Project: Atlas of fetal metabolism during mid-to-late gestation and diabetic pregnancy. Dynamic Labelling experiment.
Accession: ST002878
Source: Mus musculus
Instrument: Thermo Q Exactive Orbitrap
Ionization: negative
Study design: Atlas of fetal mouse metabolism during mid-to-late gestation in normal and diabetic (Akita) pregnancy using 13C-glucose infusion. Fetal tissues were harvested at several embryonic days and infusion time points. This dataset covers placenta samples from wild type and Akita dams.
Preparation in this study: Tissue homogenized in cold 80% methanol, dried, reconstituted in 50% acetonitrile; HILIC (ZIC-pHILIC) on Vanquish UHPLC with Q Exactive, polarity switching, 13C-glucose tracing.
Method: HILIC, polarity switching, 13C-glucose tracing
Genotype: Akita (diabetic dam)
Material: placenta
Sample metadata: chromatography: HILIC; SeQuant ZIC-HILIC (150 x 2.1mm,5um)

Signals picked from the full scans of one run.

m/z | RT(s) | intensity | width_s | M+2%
865.498 | 91 | 1.9e6 | 9 | -
841.498 | 91 | 3.4e5 | 9 | -
769.499 | 91 | 2.6e5 | 9 | -
303.231 | 94 | 1.7e7 | 9 | 2
327.231 | 94 | 1.4e7 | 9 | -
311.167 | 94 | 5.1e6 | 13 | 3
325.183 | 94 | 4.8e6 | 13 | 4
885.545 | 94 | 4.6e6 | 13 | -
834.525 | 94 | 2.4e6 | 13 | 25
339.198 | 94 | 2.4e6 | 13 | -
485.280 | 94 | 2.1e6 | 13 | -
248.079 | 94 | 1.9e6 | 9 | -
329.247 | 94 | 1.8e6 | 9 | -
297.151 | 94 | 1.5e6 | 13 | -
305.247 | 94 | 1.5e6 | 9 | -
331.263 | 94 | 1.3e6 | 9 | -
810.525 | 94 | 1.2e6 | 13 | -
465.302 | 94 | 1.1e6 | 13 | -
265.147 | 94 | 1.1e6 | 13 | -
307.263 | 94 | 8.1e5 | 9 | -
309.278 | 94 | 4.6e5 | 9 | -
817.498 | 94 | 4.1e5 | 13 | -
819.514 | 94 | 3.9e5 | 13 | -
291.123 | 94 | 3.5e5 | 9 | -
293.177 | 94 | 2.9e5 | 16 | -
838.556 | 94 | 2.5e5 | 9 | -
771.514 | 94 | 2.4e5 | 13 | -
255.232 | 97 | 9.6e7 | 12 | 1
283.263 | 97 | 5.6e7 | 12 | 2
279.232 | 97 | 2.3e7 | 12 | -
281.247 | 97 | 2.2e7 | 12 | -
227.200 | 97 | 1.9e7 | 12 | -
253.216 | 97 | 3.3e6 | 12 | -
447.132 | 97 | 2.0e6 | 12 | -
277.216 | 97 | 1.8e6 | 12 | -
301.216 | 97 | 1.4e6 | 9 | -
269.247 | 97 | 1.3e6 | 12 | -
199.169 | 97 | 9.5e5 | 9 | -
241.216 | 97 | 9.5e5 | 12 | -
297.242 | 97 | 4.9e5 | 12 | -
269.211 | 97 | 4.7e5 | 12 | -
271.227 | 97 | 4.6e5 | 12 | -
555.269 | 97 | 4.1e5 | 12 | -
299.258 | 97 | 4.0e5 | 12 | -
507.270 | 97 | 3.6e5 | 12 | -
509.285 | 97 | 3.6e5 | 12 | -
339.227 | 97 | 3.4e5 | 15 | -
241.071 | 97 | 3.3e5 | 9 | -
213.184 | 97 | 3.2e5 | 12 | -
267.232 | 97 | 2.8e5 | 9 | -
772.523 | 97 | 2.4e5 | 12 | -
774.538 | 97 | 2.1e5 | 15 | -
619.286 | 100 | 1.4e6 | 12 | -
697.288 | 100 | 1.2e6 | 9 | -
746.509 | 100 | 9.6e5 | 12 | -
762.504 | 100 | 8.4e5 | 12 | -
171.137 | 100 | 7.9e5 | 12 | -
790.535 | 100 | 7.8e5 | 12 | -
599.317 | 100 | 6.8e5 | 9 | -
568.265 | 100 | 6.4e5 | 9 | -
766.535 | 100 | 6.1e5 | 12 | -
722.510 | 100 | 6.1e5 | 12 | -
764.519 | 100 | 3.5e5 | 12 | -
185.153 | 100 | 3.0e5 | 15 | -
750.540 | 100 | 2.4e5 | 9 | -
336.326 | 103 | 7.9e5 | 21 | -
868.565 | 103 | 7.6e5 | 21 | -
155.106 | 103 | 4.4e5 | 15 | -
894.582 | 103 | 3.5e5 | 24 | 29
840.535 | 103 | 3.3e5 | 18 | -
890.551 | 103 | 2.9e5 | 12 | -
892.567 | 103 | 2.4e5 | 15 | -
285.221 | 103 | 2.3e5 | 12 | -
536.502 | 103 | 2.1e5 | 12 | -
280.263 | 106 | 4.2e8 | 12 | 2
278.248 | 106 | 4.9e7 | 12 | 5
157.122 | 106 | 1.7e7 | 12 | -
186.112 | 106 | 1.6e7 | 12 | -
282.279 | 106 | 1.2e7 | 12 | 2
292.227 | 106 | 6.9e6 | 12 | -
842.551 | 106 | 2.9e6 | 21 | 28
205.158 | 106 | 2.7e6 | 12 | -
170.117 | 106 | 2.5e6 | 24 | -
296.258 | 106 | 2.4e6 | 15 | -
143.106 | 106 | 2.3e6 | 12 | -
308.294 | 106 | 2.0e6 | 12 | -
818.552 | 106 | 1.9e6 | 21 | -
294.242 | 106 | 1.3e6 | 15 | -
866.551 | 106 | 1.3e6 | 18 | -
524.275 | 106 | 1.3e6 | 12 | -
361.200 | 106 | 1.1e6 | 9 | -
70.066 | 106 | 9.9e5 | 12 | -
324.253 | 106 | 9.6e5 | 12 | -
210.148 | 106 | 7.3e5 | 18 | -
310.237 | 106 | 6.2e5 | 15 | -
182.153 | 106 | 5.3e5 | 12 | -
226.143 | 106 | 5.2e5 | 12 | -
242.175 | 106 | 5.1e5 | 12 | -
310.310 | 106 | 4.9e5 | 12 | -
199.005 | 106 | 4.6e5 | 9 | -
163.075 | 106 | 4.3e5 | 9 | -
321.042 | 106 | 4.0e5 | 12 | -
125.095 | 106 | 3.6e5 | 12 | -
308.259 | 106 | 3.0e5 | 9 | -
223.027 | 106 | 2.9e5 | 12 | -
816.536 | 106 | 2.7e5 | 18 | -
308.222 | 106 | 2.5e5 | 12 | -
290.211 | 106 | 2.3e5 | 15 | -
698.554 | 106 | 2.2e5 | 12 | -
254.248 | 109 | 2.1e7 | 12 | 1
480.307 | 109 | 2.2e6 | 12 | -
226.216 | 109 | 1.5e6 | 12 | -
436.281 | 109 | 1.4e6 | 12 | -
129.090 | 109 | 1.3e6 | 12 | -
870.582 | 109 | 1.2e6 | 24 | 21
820.566 | 109 | 9.3e5 | 24 | 13
500.275 | 109 | 7.7e5 | 12 | -
243.170 | 109 | 7.6e5 | 12 | -
276.232 | 109 | 6.9e5 | 12 | -
314.269 | 109 | 6.3e5 | 9 | -
312.253 | 109 | 5.8e5 | 12 | -
478.291 | 109 | 5.4e5 | 9 | -
792.536 | 109 | 5.1e5 | 24 | -
794.551 | 109 | 4.7e5 | 27 | 34
464.312 | 109 | 4.2e5 | 12 | -
462.297 | 109 | 3.2e5 | 12 | -
148.951 | 109 | 3.0e5 | 12 | -
187.005 | 112 | 2.9e6 | 12 | -
763.557 | 112 | 2.0e6 | 21 | 12
452.276 | 112 | 1.4e6 | 12 | -
846.582 | 112 | 7.6e5 | 27 | 25
514.281 | 112 | 7.4e5 | 12 | -
229.154 | 112 | 6.2e5 | 9 | -
165.039 | 112 | 6.2e5 | 9 | -
628.322 | 112 | 6.1e5 | 12 | -
313.118 | 112 | 6.0e5 | 15 | -
761.542 | 112 | 5.6e5 | 15 | -
616.468 | 112 | 2.8e5 | 18 | -
584.354 | 115 | 1.1e7 | 12 | -
129.054 | 115 | 4.1e6 | 9 | -
437.265 | 115 | 3.2e6 | 12 | -
580.323 | 115 | 2.0e6 | 9 | -
604.323 | 115 | 1.6e6 | 12 | -
582.339 | 115 | 1.5e6 | 12 | -
435.250 | 115 | 1.3e6 | 9 | -
459.248 | 115 | 4.1e5 | 9 | -
196.133 | 115 | 2.1e5 | 12 | -
134.059 | 115 | 2.0e5 | 9 | -
556.323 | 118 | 1.3e7 | 13 | 6
409.234 | 118 | 4.9e6 | 13 | -
115.075 | 118 | 2.2e6 | 13 | -
407.278 | 118 | 1.9e6 | 13 | -
202.107 | 118 | 1.3e6 | 10 | -
494.323 | 118 | 5.6e5 | 13 | -
345.205 | 118 | 5.1e5 | 13 | -
431.216 | 118 | 4.3e5 | 13 | -
112.984 | 118 | 4.3e5 | 10 | -
208.133 | 118 | 3.8e5 | 13 | -
378.240 | 118 | 3.8e5 | 13 | -
172.990 | 121 | 9.5e6 | 13 | 4
135.043 | 121 | 5.0e6 | 13 | -
172.096 | 121 | 9.9e5 | 13 | -
136.039 | 121 | 2.4e5 | 10 | -
156.101 | 121 | 2.1e5 | 24 | -
165.054 | 121 | 2.1e5 | 16 | -
121.028 | 125 | 1.7e7 | 10 | -
186.112 | 125 | 3.6e6 | 13 | -
115.038 | 125 | 1.0e6 | 13 | -
178.049 | 125 | 9.9e5 | 16 | -
192.065 | 125 | 7.0e5 | 16 | -
188.938 | 125 | 4.0e5 | 127 | -
152.070 | 125 | 2.4e5 | 13 | -
201.112 | 125 | 2.2e5 | 13 | -
151.038 | 125 | 2.1e5 | 31 | -
469.098 | 125 | 2.0e5 | 10 | -
228.930 | 128 | 4.8e5 | 107 | -
162.959 | 128 | 3.6e5 | 110 | -
139.005 | 128 | 2.2e5 | 16 | -
294.902 | 128 | 2.0e5 | 104 | -
334.895 | 131 | 2.6e5 | 97 | -
400.866 | 131 | 2.2e5 | 97 | -
183.065 | 134 | 7.6e5 | 16 | -
148.999 | 137 | 2.9e5 | 13 | -
134.046 | 147 | 2.1e5 | 27 | -
125.034 | 158 | 3.0e5 | 31 | -
83.024 | 158 | 2.2e5 | 24 | -
121.039 | 161 | 8.5e5 | 20 | -
204.065 | 161 | 3.9e5 | 24 | -
212.001 | 175 | 4.6e6 | 14 | -
218.102 | 181 | 1.5e6 | 64 | 1
89.023 | 181 | 6.2e5 | 10 | -
166.016 | 188 | 1.9e6 | 27 | 4
92.033 | 188 | 7.0e5 | 10 | -
110.974 | 188 | 3.5e5 | 13 | -
134.046 | 192 | 3.2e5 | 10 | -
111.018 | 198 | 1.6e6 | 16 | -
181.049 | 198 | 8.1e5 | 23 | -
134.045 | 205 | 1.4e6 | 27 | 2
89.020 | 208 | 8.8e5 | 23 | -
103.038 | 208 | 8.3e5 | 81 | -
